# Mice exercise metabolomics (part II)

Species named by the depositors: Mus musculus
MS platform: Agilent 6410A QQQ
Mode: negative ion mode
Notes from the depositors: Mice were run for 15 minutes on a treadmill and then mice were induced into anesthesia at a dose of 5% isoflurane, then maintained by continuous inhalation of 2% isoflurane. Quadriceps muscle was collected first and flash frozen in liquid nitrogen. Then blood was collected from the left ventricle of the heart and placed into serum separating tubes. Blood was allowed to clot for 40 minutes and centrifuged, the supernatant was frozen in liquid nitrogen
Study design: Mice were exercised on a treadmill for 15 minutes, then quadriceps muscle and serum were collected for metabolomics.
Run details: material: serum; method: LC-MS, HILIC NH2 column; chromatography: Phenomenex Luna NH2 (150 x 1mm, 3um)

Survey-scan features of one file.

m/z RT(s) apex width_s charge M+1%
327.023 841 1.1e3 9 - -
173.960 841 8.0e2 7 - -
515.287 842 8.2e2 29 - -
168.837 843 7.6e2 19 - -
173.958 844 1.1e3 12 - -
176.046 844 1.1e3 24 - -
256.238 845 8.3e2 23 - -
172.834 846 9.9e2 30 - -
211.935 847 7.7e2 25 - -
208.073 848 7.3e2 22 - -
287.916 850 2.1e3 10 - -
327.021 851 1.2e3 25 - -
195.035 851 8.8e2 71 - -
196.905 852 9.9e2 37 - -
194.907 853 2.3e3 11 - -
227.202 853 7.7e2 23 - -
433.297 854 1.0e3 47 - -
136.890 854 9.7e2 14 - -
162.841 855 2.3e3 47 - -
159.846 855 8.2e2 14 - -
199.173 855 7.7e2 23 - -
209.070 855 7.3e2 10 - -
136.938 856 1.4e3 53 - -
129.094 856 1.1e3 18 - -
115.079 858 1.2e3 44 - -
170.834 858 1.2e3 37 - -
212.931 858 7.5e2 4 - -
198.957 859 7.1e2 26 - -
330.082 860 7.4e2 35 - -
958.978 861 1.1e3 14 - -
172.833 861 1.1e3 18 - -
143.113 861 9.2e2 7 - -
121.033 861 8.8e2 15 - -
132.870 861 8.4e2 30 - -
194.911 862 2.4e3 7 - -
159.849 862 9.3e2 7 - -
312.909 863 1.7e3 33 - -
214.916 863 1.3e3 33 - -
255.824 863 8.5e2 30 - -
235.184 863 7.2e2 24 - -
